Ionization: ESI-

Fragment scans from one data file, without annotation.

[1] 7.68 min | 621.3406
621.3406 100

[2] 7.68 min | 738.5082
738.5081 100

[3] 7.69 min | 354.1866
116.9287 9
114.9342 7
99.9258 6
88.0403 100

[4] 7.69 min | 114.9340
114.9341 100
99.9258 5
97.9313 17

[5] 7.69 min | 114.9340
114.9341 100
99.9258 7
97.9314 17

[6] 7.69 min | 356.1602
356.1610 100
338.3149 4
310.3195 14
117.9286 13
116.9286 19
115.9205 6
100.9259 8
99.9257 12

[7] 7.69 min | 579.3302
579.3301 100

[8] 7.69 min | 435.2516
435.2517 100
297.2435 8

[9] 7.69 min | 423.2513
423.2515 100

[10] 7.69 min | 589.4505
589.4504 100

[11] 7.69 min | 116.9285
116.9285 100
114.9341 5
113.9261 2

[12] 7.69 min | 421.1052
421.2976 100
421.1688 19

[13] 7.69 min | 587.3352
587.3353 100

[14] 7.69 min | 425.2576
425.2576 100
423.2514 29

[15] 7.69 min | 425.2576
425.2578 100
96.9601 13

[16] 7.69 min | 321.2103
321.2103 100

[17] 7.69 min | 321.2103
321.2106 62
96.9601 100

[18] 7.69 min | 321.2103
321.2103 61
96.9601 100

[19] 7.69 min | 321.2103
321.2104 58
96.9602 100

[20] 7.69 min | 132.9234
115.9208 100

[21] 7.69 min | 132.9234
115.9207 100

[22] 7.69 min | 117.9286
117.9286 100
101.9241 3
100.9260 16

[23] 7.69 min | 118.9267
118.9257 100
101.9239 16

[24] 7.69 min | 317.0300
317.0300 100

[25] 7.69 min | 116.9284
116.9287 100
100.9260 1
99.9259 16

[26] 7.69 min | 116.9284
116.9286 100
100.9260 1
99.9259 17

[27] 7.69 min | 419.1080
419.3228 100
419.2573 86
419.1812 80

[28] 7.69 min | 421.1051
377.2839 26
152.9959 100
78.9589 29

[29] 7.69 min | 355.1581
355.1589 100
309.3167 25
116.9285 26
99.9256 14

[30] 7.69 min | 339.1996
339.1997 100

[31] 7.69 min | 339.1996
339.2000 100
295.2635 2
183.0117 5

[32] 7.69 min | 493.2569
493.2568 100

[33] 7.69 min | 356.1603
356.1605 100
354.3088 7
338.3131 8
310.3195 35
117.9287 39
116.9287 62
116.9206 11
115.9206 21
100.9260 23
99.9258 39

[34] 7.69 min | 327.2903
327.2908 100
59.0136 97

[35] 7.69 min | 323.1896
323.1895 100

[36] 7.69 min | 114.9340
114.9342 100
99.9259 7
97.9314 17

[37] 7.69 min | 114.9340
114.9342 100
99.9259 6
97.9314 17

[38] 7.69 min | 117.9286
117.9285 100
101.9240 3
100.9259 16

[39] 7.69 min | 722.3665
722.3671 100

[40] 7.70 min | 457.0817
457.0819 100
455.0848 89

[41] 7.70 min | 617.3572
617.3573 100

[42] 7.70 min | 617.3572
617.3578 100
122.9757 1
96.9601 14

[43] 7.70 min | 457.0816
421.1054 27
413.3464 100
397.3108 28
109.0660 45

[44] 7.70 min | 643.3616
643.3613 100

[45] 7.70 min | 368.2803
368.2803 100

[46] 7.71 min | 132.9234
132.9233 100
130.9288 6

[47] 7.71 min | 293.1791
293.1791 100
96.9600 24

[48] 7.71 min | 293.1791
293.1794 100
96.9602 25

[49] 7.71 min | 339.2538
339.2537 100

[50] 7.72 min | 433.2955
433.2952 100
389.3048 1
371.2954 19
353.2850 2
343.3014 3
171.0064 1
152.9958 22
78.9590 5

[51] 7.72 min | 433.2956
433.2954 100

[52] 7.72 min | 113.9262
113.9262 100
97.9313 19

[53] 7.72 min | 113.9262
113.9263 100
97.9314 19

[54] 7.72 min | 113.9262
113.9263 100
97.9313 20

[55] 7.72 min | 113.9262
113.9263 100
97.9313 18

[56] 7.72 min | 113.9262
113.9261 100
97.9313 20

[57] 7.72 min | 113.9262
113.9263 100
97.9313 20

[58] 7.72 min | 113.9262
113.9263 100
97.9313 20

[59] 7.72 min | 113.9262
113.9262 100
97.9313 18

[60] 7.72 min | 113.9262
113.9263 100
97.9313 18
